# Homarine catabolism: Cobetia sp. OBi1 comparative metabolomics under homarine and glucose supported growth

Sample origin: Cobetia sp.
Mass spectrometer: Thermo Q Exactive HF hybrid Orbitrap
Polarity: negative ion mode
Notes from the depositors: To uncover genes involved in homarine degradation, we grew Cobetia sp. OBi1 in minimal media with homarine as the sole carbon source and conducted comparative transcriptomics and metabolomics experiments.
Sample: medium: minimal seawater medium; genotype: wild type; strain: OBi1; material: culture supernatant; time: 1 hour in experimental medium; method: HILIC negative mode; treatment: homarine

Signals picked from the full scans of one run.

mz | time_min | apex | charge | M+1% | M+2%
202.019 | 3.08 | 8.8e4 | - | - | -
88.039 | 3.08 | 7.0e4 | - | - | -
229.037 | 3.10 | 2.8e5 | - | - | -
271.029 | 3.10 | 1.1e5 | - | - | -
82.960 | 3.10 | 8.4e4 | - | - | -
307.958 | 3.10 | 7.7e4 | - | - | -
336.899 | 3.10 | 6.0e4 | - | - | -
213.023 | 3.11 | 1.9e5 | - | - | -
281.249 | 3.11 | 8.8e4 | - | - | -
249.971 | 3.11 | 6.4e4 | - | - | -
136.040 | 3.13 | 1.1e5 | - | - | -
117.091 | 3.13 | 8.2e4 | - | - | -
310.903 | 3.13 | 7.7e4 | - | - | -
160.040 | 3.13 | 7.3e4 | - | - | -
266.014 | 3.13 | 6.9e4 | - | - | -
245.021 | 3.13 | 6.2e4 | - | - | -
87.044 | 3.14 | 2.9e5 | - | - | -
235.122 | 3.14 | 2.5e5 | - | - | -
212.016 | 3.14 | 9.4e4 | - | - | -
221.082 | 3.14 | 8.4e4 | - | - | -
149.060 | 3.14 | 5.7e4 | - | - | -
155.071 | 3.16 | 1.4e5 | - | - | -
230.030 | 3.16 | 1.4e5 | - | - | -
128.034 | 3.16 | 6.5e4 | - | - | -
154.063 | 3.16 | 5.6e4 | - | - | -
143.071 | 3.16 | 5.5e4 | - | - | -
227.659 | 3.17 | 9.1e4 | - | - | -
199.061 | 3.17 | 8.8e4 | - | - | -
201.998 | 3.19 | 9.5e4 | - | - | -
171.066 | 3.19 | 8.3e4 | - | - | -
383.971 | 3.19 | 5.1e4 | - | - | -
181.991 | 3.20 | 1.9e5 | - | - | -
160.991 | 3.20 | 1.6e5 | - | - | -
272.884 | 3.20 | 6.6e4 | - | - | -
74.024 | 3.20 | 6.3e4 | - | - | -
340.204 | 3.22 | 8.4e4 | - | - | -
229.062 | 3.22 | 6.0e4 | - | - | -
177.981 | 3.25 | 1.1e5 | - | - | -
212.132 | 3.25 | 7.8e4 | - | - | -
118.029 | 3.25 | 7.7e4 | - | - | -
402.000 | 3.25 | 6.2e4 | - | - | -
97.040 | 3.25 | 6.0e4 | - | - | -
61.005 | 3.25 | 5.7e4 | - | - | -
241.073 | 3.25 | 5.6e4 | - | - | -
72.992 | 3.25 | 5.2e4 | - | - | -
388.935 | 3.26 | 8.9e4 | - | - | -
162.019 | 3.26 | 7.7e4 | - | - | -
358.132 | 3.26 | 4.8e4 | - | - | -
238.128 | 3.28 | 6.7e4 | - | - | -
157.051 | 3.28 | 6.2e4 | - | - | -
138.986 | 3.29 | 1.6e5 | - | - | -
186.113 | 3.29 | 1.6e5 | - | - | -
137.994 | 3.29 | 1.2e5 | - | - | -
117.055 | 3.29 | 7.8e4 | - | - | -
373.969 | 3.29 | 6.0e4 | - | - | -
336.899 | 3.29 | 5.5e4 | - | - | -
226.018 | 3.31 | 1.7e5 | - | - | -
229.993 | 3.31 | 1.5e5 | - | - | -
155.988 | 3.31 | 7.8e4 | - | - | -
227.058 | 3.31 | 6.9e4 | - | - | -
448.181 | 3.31 | 6.3e4 | - | - | -
249.971 | 3.31 | 5.8e4 | - | - | -
201.012 | 3.33 | 8.7e4 | - | - | -
141.000 | 3.34 | 2.1e5 | - | - | -
114.935 | 3.34 | 2.0e5 | - | - | -
227.002 | 3.34 | 9.1e4 | - | - | -
149.060 | 3.34 | 6.5e4 | - | - | -
165.055 | 3.34 | 4.9e4 | - | - | -
90.970 | 3.34 | 4.8e4 | - | - | -
154.014 | 3.36 | 9.8e4 | - | - | -
245.021 | 3.36 | 6.9e4 | - | - | -
299.093 | 3.36 | 6.7e4 | - | - | -
124.051 | 3.36 | 6.3e4 | - | - | -
466.097 | 3.36 | 6.1e4 | - | - | -
239.096 | 3.37 | 7.9e4 | - | - | -
250.145 | 3.37 | 7.0e4 | - | - | -
474.288 | 3.37 | 6.2e4 | - | - | -
143.071 | 3.37 | 5.1e4 | - | - | -
145.040 | 3.39 | 3.1e5 | - | - | -
310.958 | 3.39 | 1.4e5 | - | - | -
87.019 | 3.39 | 6.8e4 | - | - | -
227.656 | 3.40 | 9.2e4 | - | - | -
253.018 | 3.40 | 9.1e4 | - | - | -
115.003 | 3.40 | 5.3e4 | - | - | -
230.013 | 3.43 | 1.6e5 | - | - | -
298.055 | 3.43 | 6.0e4 | - | - | -
353.981 | 3.43 | 5.7e4 | - | - | -
118.040 | 3.45 | 3.1e5 | - | - | -
132.056 | 3.46 | 2.3e5 | - | - | -
120.056 | 3.46 | 1.8e5 | - | - | -
153.038 | 3.46 | 8.4e4 | - | - | -
96.008 | 3.46 | 5.6e4 | - | - | -
358.132 | 3.46 | 5.1e4 | - | - | -
163.007 | 3.48 | 3.0e5 | - | - | -
114.935 | 3.48 | 1.7e5 | - | - | -
242.050 | 3.49 | 6.6e4 | - | - | -
64.000 | 3.51 | 1.5e5 | - | - | -
292.892 | 3.51 | 4.9e4 | - | - | -
150.055 | 3.52 | 1.2e5 | - | - | -
189.981 | 3.52 | 9.0e4 | - | - | -
